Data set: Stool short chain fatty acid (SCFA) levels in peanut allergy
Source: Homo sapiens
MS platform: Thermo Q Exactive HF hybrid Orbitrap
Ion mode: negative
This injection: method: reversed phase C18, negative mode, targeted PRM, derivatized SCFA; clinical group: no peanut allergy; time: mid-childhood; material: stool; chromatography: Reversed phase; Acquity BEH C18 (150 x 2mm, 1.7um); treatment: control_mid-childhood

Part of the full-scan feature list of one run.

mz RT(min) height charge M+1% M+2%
439.1411 9.22 6.1e3 - - -
394.1753 9.22 5.9e3 - - -
295.8818 9.22 5.8e3 - - -
330.2134 9.22 1.3e4 - - -
386.8625 9.22 6.1e3 - - -
315.0737 9.23 7.1e3 - - -
187.1333 9.23 6.2e3 - - -
454.2099 9.23 1.9e4 - - -
228.9026 9.24 2.0e4 - - -
335.1480 9.24 1.1e4 - - -
209.0849 9.24 9.3e3 - - -
228.9600 9.25 1.3e4 - - -
360.1572 9.26 2.6e4 - - -
325.0867 9.26 2.3e4 - - -
327.0847 9.26 2.2e4 - - -
298.9432 9.26 1.9e4 - - -
333.1768 9.27 3.0e4 - - -
339.0530 9.27 1.8e4 - - -
201.9056 9.27 1.7e4 - - -
415.0735 9.28 3.1e4 - - -
332.9220 9.28 2.5e4 - - -
456.0755 9.28 1.8e4 - - -
420.0679 9.28 1.6e4 - - -
321.1765 9.28 2.4e4 - - -
375.1187 9.28 2.4e4 - - -
317.9514 9.28 2.2e4 - - -
488.3444 9.28 1.7e4 - - -
362.0904 9.28 1.6e4 - - -
289.1538 9.29 2.8e4 - - -
372.0225 9.29 2.6e4 - - -
345.0855 9.29 2.4e4 - - -
421.0811 9.29 1.8e4 - - -
176.9513 9.29 1.6e4 - - -
174.9139 9.29 1.5e4 - - -
358.1475 9.30 2.8e4 - - -
448.0418 9.30 2.2e4 - - -
226.9176 9.30 1.8e4 - - -
306.1437 9.30 3.1e4 - - -
311.9345 9.30 3.0e4 - - -
457.0645 9.30 3.0e4 - - -
159.0653 9.30 2.2e4 - - -
224.9210 9.30 1.7e4 - - -
258.9160 9.31 2.4e4 - - -
186.9288 9.31 2.3e4 - - -
300.9319 9.31 1.8e4 - - -
332.9222 9.31 1.7e4 - - -
308.9163 9.32 2.4e4 - - -
197.9225 9.32 2.2e4 - - -
335.8911 9.32 2.0e4 - - -
443.8658 9.32 1.8e4 - - -
176.8165 9.32 1.5e4 - - -
325.1116 9.32 2.0e4 - - -
298.9435 9.32 1.1e4 - - -
321.9040 9.32 1.0e4 - - -
447.1273 9.33 2.8e4 - - -
385.0905 9.33 1.9e4 - - -
254.9263 9.33 1.4e4 - - -
382.1451 9.33 1.2e4 - - -
252.9965 9.33 1.8e4 - - -
176.8834 9.33 1.5e4 - - -
298.8874 9.33 9.1e3 - - -
180.9301 9.33 8.3e3 - - -
180.8989 9.34 1.1e4 - - -
168.0294 9.34 1.1e4 - - -
154.8975 9.34 9.9e3 - - -
329.8386 9.34 9.6e3 - - -
171.0267 9.34 8.6e3 - - -
160.9145 9.34 7.4e3 - - -
228.9939 9.34 6.5e3 - - -
223.0914 9.34 5.5e3 - - -
196.9756 9.34 1.7e4 - - -
182.8993 9.34 1.5e4 - - -
301.9183 9.34 1.3e4 - - -
154.9896 9.34 1.0e4 - - -
267.8480 9.34 9.6e3 - - -
233.9467 9.34 8.6e3 - - -
438.8741 9.34 7.6e3 - - -
304.0916 9.35 1.4e4 - - -
196.9213 9.35 9.6e3 - - -
212.9104 9.35 9.0e3 - - -
229.1079 9.35 8.8e3 - - -
282.9498 9.35 7.9e3 - - -
282.1096 9.35 1.5e4 - - -
188.9069 9.35 1.2e4 - - -
429.8598 9.35 9.4e3 - - -
292.9090 9.35 9.0e3 - - -
433.0937 9.35 8.4e3 - - -
341.1606 9.35 8.0e3 - - -
361.1295 9.35 7.3e3 - - -
305.9178 9.35 7.2e3 - - -
174.0013 9.35 7.1e3 - - -
279.0850 9.35 6.8e3 - - -
315.1442 9.35 5.6e3 - - -
199.9392 9.35 5.3e3 - - -
334.9927 9.35 2.1e4 - - -
237.1010 9.35 1.9e4 - - -
297.1167 9.35 6.3e3 - - -
360.8580 9.35 6.2e3 - - -
214.1071 9.35 5.9e3 - - -
200.9190 9.35 5.4e3 - - -
